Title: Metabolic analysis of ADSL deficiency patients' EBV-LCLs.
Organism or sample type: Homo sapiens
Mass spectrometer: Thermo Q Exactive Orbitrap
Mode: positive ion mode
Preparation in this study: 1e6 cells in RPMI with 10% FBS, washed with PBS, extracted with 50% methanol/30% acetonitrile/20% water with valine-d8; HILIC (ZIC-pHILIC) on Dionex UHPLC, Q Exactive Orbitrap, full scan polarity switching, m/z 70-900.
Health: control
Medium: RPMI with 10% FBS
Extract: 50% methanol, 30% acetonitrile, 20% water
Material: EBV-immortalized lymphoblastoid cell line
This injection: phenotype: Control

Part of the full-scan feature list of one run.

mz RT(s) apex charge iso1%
592.167 658 1.9e5 - -
333.177 658 1.6e5 - -
152.071 658 1.5e5 - -
229.118 658 1.3e5 - -
180.159 658 1.1e5 - -
430.071 658 1.1e5 - -
342.202 658 9.9e4 - -
295.166 658 8.7e4 - -
178.009 659 8.5e5 - -
98.984 659 4.4e5 - -
520.125 659 2.9e5 - -
452.394 659 1.8e5 - -
490.176 659 1.8e5 - -
248.170 659 1.5e5 - -
256.175 659 1.3e5 - -
156.102 659 1.2e5 - -
355.010 659 1.2e5 - -
168.069 659 1.2e5 - -
222.170 659 1.1e5 - -
235.154 659 1.1e5 - -
236.149 659 1.1e5 - -
212.106 661 4.6e5 - -
157.061 661 2.8e5 - -
198.085 661 2.3e5 - -
113.071 661 1.7e5 - -
116.034 662 6.1e5 - -
162.076 662 5.8e5 - -
175.071 662 3.3e5 - -
74.024 662 2.0e5 - -
464.124 662 2.0e5 - -
536.165 662 1.6e5 - -
361.074 663 2.9e5 - -
709.225 663 1.4e5 - -
88.039 664 9.1e5 - -
184.034 664 5.5e5 - -
531.136 664 3.4e5 - -
399.075 664 1.7e5 - -
184.002 666 9.6e5 - -
578.227 666 8.6e5 - -
377.150 666 4.6e5 - -
473.138 666 4.0e5 - -
550.205 666 3.8e5 - -
361.089 666 3.7e5 - -
428.180 666 3.3e5 - -
491.157 666 2.8e5 - -
183.468 666 1.8e5 - -
513.139 666 1.6e5 - -
140.011 667 6.7e5 - -
80.972 667 1.2e5 - -
98.984 668 1.0e6 - -
263.050 668 9.5e5 - -
245.113 668 8.1e5 - -
71.072 668 1.4e5 - -
97.028 669 7.9e5 - -
449.088 669 7.9e5 - -
166.026 669 7.4e5 - -
600.208 669 5.6e5 - -
468.646 669 4.8e5 - -
242.126 669 3.3e5 - -
86.095 669 2.3e5 - -
495.120 669 2.2e5 - -
327.118 669 1.4e5 - -
91.980 669 1.2e5 - -
222.029 671 8.9e5 - -
759.258 671 6.6e5 - -
187.081 671 5.6e5 - -
345.128 671 5.6e5 - -
228.037 671 4.1e5 - -
536.166 671 1.8e5 - -
91.038 671 1.0e5 - -
88.076 672 9.0e5 - -
120.102 672 7.7e5 - -
212.084 672 4.4e5 - -
102.091 672 4.2e5 - -
184.277 672 4.1e5 - -
184.022 672 4.0e5 - -
86.096 672 3.7e5 - -
184.108 673 8.2e5 - -
195.123 673 4.7e5 - -
184.036 673 4.2e5 - -
168.066 673 3.1e5 - -
342.139 674 1.1e6 - -
284.033 674 1.1e6 - -
626.148 674 6.2e5 - -
446.187 674 5.8e5 - -
85.028 674 5.2e5 - -
164.063 674 3.5e5 - -
184.145 676 7.5e5 - -
184.139 676 7.5e5 - -
702.266 676 6.6e5 - -
127.039 677 1.1e6 - -
362.155 677 8.4e5 - -
400.244 677 3.7e5 - -
464.124 677 3.3e5 - -
578.194 678 6.0e5 - -
374.166 678 4.6e5 - -
212.105 678 3.8e5 - -
99.055 678 3.6e5 - -
196.080 678 2.9e5 - -
215.094 678 2.9e5 - -
482.405 678 2.3e5 - -
186.053 678 1.3e5 - -
160.097 679 4.2e5 - -
336.140 679 2.0e5 - -
140.068 679 1.7e5 - -
791.203 679 9.1e4 - -
146.053 679 8.2e4 - -
321.140 681 1.0e6 - -
212.085 681 6.1e5 - -
558.183 681 5.3e5 1 26
97.991 681 4.8e5 - -
151.123 681 2.5e5 - -
257.149 681 2.5e5 - -
592.167 681 2.5e5 - -
199.144 681 2.4e5 - -
109.028 681 2.3e5 - -
102.055 681 2.0e5 - -
212.126 681 2.0e5 - -
190.098 681 1.9e5 - -
238.092 681 1.9e5 - -
401.177 681 1.5e5 - -
114.066 681 1.5e5 - -
91.039 681 1.2e5 - -
91.275 681 8.7e4 - -
138.066 682 2.1e5 - -
324.045 682 1.9e5 - -
192.032 682 1.7e5 - -
267.045 682 1.4e5 - -
315.158 683 7.6e5 - -
387.088 683 5.0e5 - -
156.102 683 1.7e5 - -
212.011 683 1.4e5 - -
382.201 683 1.2e5 - -
100.112 684 2.5e5 - -
158.081 684 2.4e5 - -
202.180 684 2.3e5 - -
212.127 684 2.2e5 - -
452.395 684 1.4e5 - -
139.050 684 1.4e5 - -
273.167 684 1.2e5 - -
423.183 684 1.2e5 - -
231.098 686 1.1e6 - -
249.135 686 2.1e5 - -
471.070 686 2.0e5 - -
787.280 686 1.6e5 - -
120.066 686 1.6e5 - -
228.123 686 1.5e5 - -
147.984 686 1.4e5 - -
184.108 686 1.2e5 - -
559.158 686 1.1e5 - -
173.021 686 1.1e5 - -
349.074 686 1.0e5 - -
235.913 687 2.8e5 - -
112.087 687 2.2e5 - -
383.217 687 1.4e5 - -
240.171 687 1.1e5 - -
295.166 687 1.0e5 - -
358.050 687 8.5e4 - -
74.096 688 8.8e5 - -
146.081 688 2.5e5 - -
82.053 688 2.5e5 - -
256.166 688 2.5e5 - -
313.176 688 2.0e5 - -
111.055 688 2.0e5 - -
256.175 688 1.3e5 - -
217.118 688 1.2e5 - -
149.100 688 1.2e5 - -
212.068 688 9.1e4 - -
268.154 688 9.0e4 - -
236.073 690 1.0e6 - -
157.170 690 1.0e6 1 11
275.104 690 8.3e5 - -
122.081 690 5.7e5 - -
156.077 690 4.8e5 - -
90.091 690 4.6e5 - -
164.067 690 4.6e5 - -
98.984 690 4.6e5 - -
146.165 690 4.5e5 - -
123.040 690 4.0e5 - -
231.124 690 3.6e5 - -
270.148 690 3.0e5 - -
245.061 690 2.7e5 - -
137.984 690 2.0e5 - -
212.110 690 2.0e5 - -
146.092 690 2.0e5 - -
252.049 690 2.0e5 - -
144.085 690 1.9e5 - -
162.984 690 1.9e5 - -
234.065 690 1.7e5 - -
160.181 690 1.6e5 - -
255.064 690 1.5e5 - -
427.154 690 1.4e5 - -
333.169 690 1.3e5 - -
151.033 690 1.2e5 - -
247.129 690 1.2e5 - -
183.102 690 1.1e5 - -
237.196 690 1.1e5 - -
304.300 690 1.1e5 - -
164.982 690 1.1e5 - -
182.118 690 1.0e5 - -
212.179 690 1.0e5 - -
290.161 690 9.9e4 - -
316.162 690 9.1e4 - -
306.181 690 8.6e4 - -
191.164 690 8.5e4 - -
145.986 691 3.0e5 - -
190.127 691 1.9e5 - -
245.150 691 1.8e5 - -
198.112 691 1.7e5 - -
117.066 691 1.4e5 - -
184.980 691 1.3e5 - -
271.166 691 9.7e4 - -
380.337 691 9.2e4 - -
339.621 691 9.1e4 - -
223.096 691 9.1e4 - -
128.107 691 8.8e4 - -
88.076 692 8.4e5 - -
560.079 692 2.0e5 - -
125.107 692 1.7e5 - -
272.150 692 1.4e5 - -
309.138 692 1.4e5 - -
103.087 692 1.2e5 - -
228.084 692 1.1e5 - -
196.097 692 1.0e5 - -
254.139 692 8.2e4 - -
325.043 693 4.3e5 - -
234.918 693 2.0e5 - -
226.069 693 1.5e5 - -
131.082 693 1.2e5 - -
350.327 693 1.1e5 - -
239.089 693 9.7e4 - -
526.431 693 9.1e4 - -
112.051 695 3.3e5 - -
130.159 695 1.8e5 - -
251.055 695 1.5e5 - -
248.170 695 1.3e5 - -
191.066 695 1.1e5 - -
354.285 695 1.1e5 - -
208.128 695 1.0e5 - -
235.154 695 9.8e4 - -
348.990 695 9.8e4 - -
159.076 695 9.8e4 - -
123.092 695 9.4e4 - -
119.090 696 5.6e5 - -
431.073 696 4.5e5 - -
405.200 696 3.2e5 - -
262.104 696 2.2e5 - -
239.149 696 1.9e5 - -
425.045 696 1.7e5 - -
136.097 696 1.1e5 - -
161.092 696 1.1e5 - -
228.269 696 9.0e4 - -
131.118 696 8.6e4 - -
244.079 697 4.0e5 - -
269.111 697 9.6e4 - -
520.333 697 9.0e4 - -
610.184 697 8.4e4 - -
293.084 698 1.3e5 - -
209.069 698 8.6e4 - -
203.053 700 5.3e5 - -
184.070 700 5.0e5 - -
132.077 700 4.6e5 - -
225.135 700 2.1e5 - -
302.064 700 1.5e5 - -
301.071 700 1.3e5 - -
190.993 700 9.9e4 - -
140.071 700 9.5e4 - -
298.097 701 2.3e5 - -
170.129 701 1.2e5 - -
130.123 701 1.2e5 - -
284.053 701 1.1e5 - -
372.187 701 9.4e4 - -
216.014 701 9.3e4 - -
206.140 701 9.1e4 - -
406.203 701 8.7e4 - -
422.036 702 8.8e5 1 13
652.053 702 6.3e5 1 16
405.010 702 4.0e5 - -
168.066 702 2.5e5 - -
250.093 702 1.8e5 - -
276.107 702 1.1e5 - -
646.036 702 9.2e4 - -
426.991 702 8.9e4 - -
118.061 702 8.4e4 - -
131.053 702 8.2e4 - -
138.055 703 9.6e5 1 9
193.095 703 6.6e5 - -
144.066 703 3.5e5 - -
234.025 703 2.2e5 - -
106.086 703 1.6e5 - -
140.021 703 9.5e4 - -
98.060 703 9.2e4 - -
674.035 705 3.1e5 - -
98.984 705 3.1e5 - -
198.124 705 1.5e5 - -
169.058 705 1.3e5 - -
234.089 705 1.1e5 - -
96.044 705 1.1e5 - -
175.108 705 9.9e4 - -
141.051 705 9.2e4 - -
237.996 705 9.0e4 - -
225.123 705 8.7e4 - -
183.110 706 6.1e5 - -
161.129 706 4.0e5 - -
275.258 706 9.0e4 - -
155.107 706 8.9e4 - -
88.076 707 8.2e5 - -
261.121 707 4.4e5 - -
212.127 707 1.5e5 - -
126.074 707 1.3e5 - -
105.042 708 3.0e5 - -
615.155 708 2.8e5 1 28
114.066 708 2.6e5 - -
292.103 708 1.6e5 - -
87.092 708 1.3e5 - -
246.134 708 1.1e5 - -
280.165 708 9.0e4 - -
212.066 708 8.2e4 - -
324.059 710 4.6e5 - -
234.918 710 2.6e5 - -
274.092 710 1.5e5 - -
335.158 710 1.3e5 - -
98.984 711 3.5e5 - -
202.922 711 2.6e5 - -
144.928 711 1.2e5 - -
274.910 711 1.2e5 - -
147.113 711 9.1e4 - -
72.081 711 8.7e4 - -
114.091 712 9.7e5 - -
168.946 712 3.2e5 - -
111.067 712 1.9e5 - -
157.029 712 1.4e5 - -
268.893 712 1.1e5 - -
203.956 712 1.0e5 - -
235.093 712 9.3e4 - -
162.929 712 8.6e4 - -
349.054 714 1.2e6 1 13
137.046 714 4.9e5 - -
371.036 714 2.2e5 - -
247.965 714 2.1e5 - -
309.204 714 1.6e5 - -
393.018 714 1.1e5 - -
88.076 715 9.4e5 1 6
215.125 715 1.4e5 - -
232.041 715 1.0e5 - -
153.091 715 8.8e4 - -
185.990 716 4.3e5 - -
207.972 716 3.7e5 - -
157.097 716 2.5e5 - -
103.955 716 2.0e5 - -
89.071 716 1.6e5 - -
74.060 716 1.2e5 - -
118.061 716 8.4e4 - -
164.930 717 3.2e5 - -
205.035 717 1.9e5 - -
232.140 717 1.7e5 - -
110.071 717 1.5e5 - -
127.098 717 1.2e5 - -
295.150 717 1.1e5 - -
305.027 717 8.4e4 - -
164.008 719 6.0e5 - -
218.125 719 4.7e5 - -
335.074 719 3.1e5 - -
559.158 719 2.3e5 - -
283.967 719 2.1e5 - -
220.004 719 1.5e5 - -
283.045 719 1.0e5 - -
268.104 719 8.8e4 - -
217.950 719 8.3e4 - -
212.106 720 3.4e5 - -
98.984 720 3.2e5 - -
171.076 720 2.8e5 - -
258.110 720 1.8e5 - -
270.181 720 1.1e5 - -
162.113 720 1.1e5 - -
212.109 720 1.1e5 - -
472.166 720 8.8e4 - -
113.071 720 8.5e4 - -
286.201 720 8.3e4 - -
639.124 721 6.8e5 1 21
132.066 721 2.6e5 - -
145.134 721 1.7e5 - -
506.014 721 1.2e5 - -
263.124 721 8.9e4 - -
478.835 721 8.8e4 - -
450.019 722 4.2e5 - -
212.128 722 1.9e5 - -
293.098 722 1.3e5 - -
204.123 722 1.1e5 - -
310.087 722 1.0e5 - -
220.118 722 9.3e4 - -
372.187 724 8.4e4 - -
324.059 726 3.9e5 - -
176.962 728 3.0e5 - -
247.094 728 2.5e5 - -
300.983 728 8.8e4 - -
357.934 728 8.6e4 - -
316.961 729 2.8e5 - -
256.928 729 1.7e5 - -
223.075 729 1.2e5 - -
